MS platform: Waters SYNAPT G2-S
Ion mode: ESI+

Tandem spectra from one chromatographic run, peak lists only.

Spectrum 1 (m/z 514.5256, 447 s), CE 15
514.529  100
422.468  26
422.459  13
240.264  10
233.141  7
423.475  6
424.470  5
423.464  4
139.096  3
314.212  3
345.126  3
226.252  3
427.030  3
361.139  2

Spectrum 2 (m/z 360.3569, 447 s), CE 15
360.357  100
268.298  37
91.053  16
92.058  11
269.301  8
295.293  2
269.853  1
92.052  1
136.072  1
232.155  1
270.302  1
192.192  1
137.103  1
291.777  1

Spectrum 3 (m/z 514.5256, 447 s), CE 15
514.525  100
422.468  46
240.264  14
423.470  8
91.052  6
164.974  6
240.269  5
488.450  4
424.469  3
283.138  3
102.040  3
240.739  3
208.258  2
497.299  2

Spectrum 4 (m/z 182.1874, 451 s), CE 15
117.981  100
95.924  70
175.089  69
118.990  62
149.032  49
119.101  43
68.075  36
123.941  32
118.147  26
129.995  26
133.061  26
133.165  26
118.062  25
165.101  25

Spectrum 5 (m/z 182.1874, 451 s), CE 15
182.185  100
124.040  41
118.062  39
98.975  30
83.083  25
126.995  18

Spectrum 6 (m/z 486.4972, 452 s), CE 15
486.493  100
394.435  67
187.983  35
476.754  20
395.435  19
441.959  19
365.390  15
229.821  15
351.402  14
448.887  14
239.033  13
338.827  13
381.235  13
341.835  12

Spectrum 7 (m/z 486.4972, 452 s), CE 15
486.495  100
395.440  31
394.436  28
394.427  20
240.261  13
80.948  10
163.069  10
395.447  9
413.135  7
204.103  7
149.954  6
404.969  6
212.235  6
327.789  6

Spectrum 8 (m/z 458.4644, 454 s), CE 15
458.464  100
212.235  51
366.403  44
367.408  28
366.396  11
91.053  10
399.824  10
445.007  10
367.400  9
274.155  8
437.355  8
278.050  7
372.402  7
145.915  7

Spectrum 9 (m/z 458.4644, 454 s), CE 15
458.460  100
367.409  64
366.398  41
366.407  41
212.234  39
407.954  19
403.080  13
171.054  9
426.155  8
89.057  8
198.224  7
451.856  6
213.234  6
367.140  6

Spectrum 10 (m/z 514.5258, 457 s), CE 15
514.526  100
422.466  63
423.468  21
223.117  8
228.260  7
226.246  7
429.190  7
240.270  7
471.774  7
484.506  7
241.267  6
330.092  5
158.034  5
292.014  5

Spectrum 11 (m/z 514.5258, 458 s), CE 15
514.528  100
422.464  21
423.469  20
240.265  18
241.269  8
382.201  5
268.299  5
423.482  4
251.248  4
226.247  3
454.232  3
424.473  3
497.533  2
212.231  2

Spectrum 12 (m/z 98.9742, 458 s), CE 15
73.900  100
65.092  66
96.107  64
85.986  58
67.099  47
52.948  33
95.962  33

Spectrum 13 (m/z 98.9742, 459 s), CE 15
60.196  100

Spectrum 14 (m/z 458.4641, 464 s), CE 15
458.468  100
366.401  30
91.052  29
212.232  17
366.411  16
367.406  15
169.196  12
112.130  12
90.048  11
374.221  11
452.416  11
117.889  10
249.098  9
223.994  9

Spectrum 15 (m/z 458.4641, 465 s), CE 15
458.466  100
366.405  50
212.233  27
367.405  26
442.459  12
134.061  8
182.956  7
341.021  6
211.108  5
395.076  5
445.164  5
198.222  5
212.130  5
224.104  4

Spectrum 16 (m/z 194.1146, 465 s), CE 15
135.044  100
107.049  81
194.116  46
137.105  42
93.068  23
145.004  22
111.075  20
163.085  17
136.045  11
138.951  11
125.078  10

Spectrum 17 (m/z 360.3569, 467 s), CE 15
360.357  100
268.296  39
91.053  15
269.297  8
209.772  3
270.303  3
132.046  2
350.168  2
58.063  2
306.170  2
227.178  2
268.270  2
155.162  2
179.071  2

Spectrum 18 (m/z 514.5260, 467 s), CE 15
514.524  100
423.467  36
422.467  28
422.459  17
240.262  10
470.450  9
423.478  7
72.080  7
307.016  5
180.997  4
241.268  4
227.256  4
176.991  4
424.461  4

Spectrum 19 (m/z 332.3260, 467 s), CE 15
332.326  100
240.264  59
91.053  23
241.269  12
92.056  2
58.065  2

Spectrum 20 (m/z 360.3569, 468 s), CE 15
360.357  100
268.297  42
91.054  22
269.300  8
302.895  3
153.003  3
242.282  2
224.082  2
270.301  2
269.830  2
151.919  2
176.014  2
270.306  2
63.089  2

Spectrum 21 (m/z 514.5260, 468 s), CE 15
514.526  100
422.465  21
423.469  18
422.477  8
240.261  6
91.053  5
382.237  5
316.157  4
446.776  4
447.480  4
291.263  3
344.201  3
241.268  3
507.079  3

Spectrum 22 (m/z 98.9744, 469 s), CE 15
53.002  100
62.003  74
65.896  55
55.077  50

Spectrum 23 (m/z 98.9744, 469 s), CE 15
68.835  100
84.486  77
62.422  73

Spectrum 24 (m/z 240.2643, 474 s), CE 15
240.263  100
206.053  18
95.067  15
207.227  14
207.108  12
208.962  12
224.013  12
191.205  11
141.948  11
103.052  8
126.149  8
173.918  7
232.054  7
76.951  7

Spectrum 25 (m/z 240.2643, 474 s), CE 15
188.857  100
74.077  57
224.111  43
191.027  34
135.090  32
223.045  32
226.077  32
238.294  32
98.974  24
79.051  23
135.079  23
139.168  23
154.117  22
195.008  21

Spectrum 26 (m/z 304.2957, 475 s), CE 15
304.295  100
212.233  34
91.053  14
213.238  13
212.238  12
92.056  4
175.076  3
302.764  3
152.112  2
223.077  2
228.838  2
198.078  2
213.903  2
178.963  2

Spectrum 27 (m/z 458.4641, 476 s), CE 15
458.466  100
366.402  50
212.235  28
367.405  20
91.055  14
113.112  9
416.109  9
364.347  8
368.411  8
328.967  8
172.110  8
213.234  7
120.114  6
342.125  6

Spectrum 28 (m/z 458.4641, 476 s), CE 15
458.465  100
366.405  34
212.235  26
367.405  21
69.000  13
313.059  13
154.082  12
366.390  11
213.242  9
391.835  8
182.152  7
195.069  7
328.109  7
445.148  6

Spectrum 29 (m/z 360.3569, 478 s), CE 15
360.357  100
268.294  49
91.054  18
269.302  10
302.884  4
245.107  3
188.107  3
147.090  2
135.080  2
352.667  2
270.297  2
53.039  2
272.053  2
240.261  2

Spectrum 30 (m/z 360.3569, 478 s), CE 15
360.357  100
268.297  49
91.054  11
269.297  11
183.089  2
321.664  2
120.080  2
247.904  2
218.134  2
191.096  2
202.120  2
278.219  2
